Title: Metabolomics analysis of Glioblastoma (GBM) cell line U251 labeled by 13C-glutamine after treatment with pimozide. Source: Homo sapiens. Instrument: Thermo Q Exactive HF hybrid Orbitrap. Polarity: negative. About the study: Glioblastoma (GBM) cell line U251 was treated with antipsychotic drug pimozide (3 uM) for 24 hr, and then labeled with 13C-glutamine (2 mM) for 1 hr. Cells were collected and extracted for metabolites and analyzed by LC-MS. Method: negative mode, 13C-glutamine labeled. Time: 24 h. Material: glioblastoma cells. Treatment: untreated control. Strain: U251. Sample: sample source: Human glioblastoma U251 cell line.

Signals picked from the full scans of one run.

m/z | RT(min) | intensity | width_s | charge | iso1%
134.865 | 1.63 | 6.7e5 | 7 | - | -
128.960 | 1.63 | 5.6e5 | 16 | - | -
628.056 | 1.63 | 2.4e5 | 15 | 1 | 21
193.816 | 1.63 | 2.9e5 | 3 | - | -
84.045 | 1.64 | 1.9e5 | 1 | - | -
270.910 | 1.64 | 6.3e5 | 2 | 1 | 14
252.110 | 1.64 | 3.7e5 | 1 | - | -
308.884 | 1.64 | 2.4e5 | 1 | - | -
306.887 | 1.64 | 2.3e5 | 2 | - | -
247.093 | 1.64 | 4.5e5 | 2 | 1 | 9
321.919 | 1.64 | 2.9e5 | 1 | - | -
219.978 | 1.64 | 2.4e5 | 1 | - | -
184.019 | 1.64 | 2.2e5 | 2 | - | -
329.950 | 1.64 | 1.7e5 | 1 | - | -
74.025 | 1.65 | 1.1e6 | 2 | - | -
261.963 | 1.65 | 1.1e6 | 1 | 1 | 4
315.080 | 1.65 | 1.0e6 | 1 | 1 | 13
266.006 | 1.65 | 4.9e5 | 1 | - | -
244.023 | 1.65 | 3.7e5 | 1 | - | -
271.990 | 1.65 | 3.6e5 | 1 | - | -
530.171 | 1.65 | 3.3e5 | 1 | 1 | 25
319.921 | 1.65 | 2.7e5 | 1 | - | -
373.039 | 1.65 | 1.8e5 | 1 | - | -
323.964 | 1.65 | 1.7e5 | 1 | - | -
104.035 | 1.65 | 9.7e5 | 2 | - | -
282.020 | 1.65 | 3.4e5 | 2 | - | -
84.045 | 1.65 | 2.4e5 | 1 | - | -
260.038 | 1.65 | 7.4e5 | 2 | 1 | 6
182.023 | 1.65 | 6.9e5 | 2 | - | -
359.053 | 1.65 | 3.3e5 | 1 | 1 | 14
379.078 | 1.65 | 1.6e5 | 1 | - | -
307.123 | 1.66 | 9.0e5 | 1 | 1 | 16
212.000 | 1.66 | 8.2e5 | 1 | 1 | 16
269.958 | 1.66 | 7.8e5 | 1 | - | -
249.973 | 1.66 | 6.3e5 | 1 | - | -
258.005 | 1.66 | 5.5e5 | 1 | - | -
229.971 | 1.66 | 3.2e5 | 1 | - | -
271.955 | 1.66 | 2.9e5 | 1 | - | -
279.987 | 1.66 | 2.6e5 | 1 | - | -
169.999 | 1.66 | 2.5e5 | 1 | - | -
224.955 | 1.66 | 2.4e5 | 1 | - | -
327.917 | 1.66 | 2.4e5 | 1 | - | -
309.977 | 1.66 | 1.9e5 | 1 | - | -
403.024 | 1.66 | 1.7e5 | 1 | - | -
329.914 | 1.66 | 1.6e5 | 1 | - | -
168.010 | 1.66 | 1.6e5 | 1 | - | -
226.083 | 1.66 | 1.0e6 | 1 | 1 | 9
68.996 | 1.66 | 8.2e5 | 8 | - | -
207.990 | 1.66 | 5.5e5 | 1 | - | -
172.013 | 1.66 | 5.0e5 | 1 | - | -
202.973 | 1.66 | 4.5e5 | 1 | - | -
166.996 | 1.66 | 3.9e5 | 1 | - | -
209.987 | 1.66 | 2.0e5 | 1 | - | -
304.010 | 1.66 | 1.9e5 | 1 | - | -
376.100 | 1.66 | 1.9e5 | 1 | - | -
184.059 | 1.66 | 1.2e6 | 1 | - | -
203.104 | 1.66 | 4.3e5 | 1 | - | -
249.992 | 1.66 | 2.6e5 | 1 | - | -
163.025 | 1.66 | 2.6e5 | 1 | - | -
228.010 | 1.67 | 7.0e5 | 1 | 1 | 14
227.103 | 1.67 | 6.2e5 | 1 | - | -
68.050 | 1.67 | 5.0e5 | 1 | - | -
297.070 | 1.67 | 4.0e5 | 1 | - | -
233.996 | 1.67 | 2.3e5 | 1 | - | -
158.020 | 1.67 | 2.1e5 | 2 | - | -
280.052 | 1.67 | 2.1e5 | 1 | - | -
392.077 | 1.67 | 1.7e5 | 1 | - | -
316.963 | 1.67 | 1.7e5 | 1 | - | -
257.028 | 1.67 | 1.6e5 | 1 | - | -
387.047 | 1.67 | 1.6e5 | 1 | - | -
155.010 | 1.67 | 1.6e6 | 1 | 1 | 6
280.105 | 1.67 | 1.3e6 | 1 | - | -
111.020 | 1.67 | 9.8e5 | 2 | - | -
285.122 | 1.67 | 9.6e5 | 1 | - | -
159.023 | 1.67 | 9.6e5 | 1 | - | -
243.098 | 1.67 | 7.1e5 | 1 | - | -
231.999 | 1.67 | 6.7e5 | 1 | - | -
217.119 | 1.67 | 6.7e5 | 1 | - | -
278.054 | 1.67 | 6.2e5 | 1 | - | -
720.061 | 1.67 | 5.7e5 | 1 | 1 | 22
114.030 | 1.67 | 5.2e5 | 1 | - | -
730.089 | 1.67 | 4.2e5 | 1 | - | -
381.042 | 1.67 | 3.7e5 | 1 | - | -
242.028 | 1.67 | 3.5e5 | 1 | - | -
152.035 | 1.67 | 2.4e5 | 1 | - | -
71.014 | 1.67 | 2.4e5 | 1 | - | -
369.098 | 1.67 | 2.3e5 | 1 | - | -
463.999 | 1.67 | 2.2e5 | 2 | - | -
253.002 | 1.67 | 2.2e5 | 1 | - | -
578.029 | 1.67 | 2.0e5 | 1 | - | -
208.983 | 1.67 | 1.9e5 | 1 | - | -
172.025 | 1.67 | 1.8e5 | 1 | - | -
450.029 | 1.67 | 1.8e5 | 1 | - | -
397.093 | 1.67 | 1.6e5 | 1 | - | -
698.078 | 1.67 | 1.5e6 | 1 | 1 | 31
175.025 | 1.67 | 1.4e6 | 1 | - | -
134.047 | 1.67 | 1.3e6 | 1 | - | -
173.057 | 1.67 | 1.1e6 | 1 | - | -
225.008 | 1.67 | 1.0e6 | 1 | - | -
231.098 | 1.67 | 9.0e5 | 1 | - | -
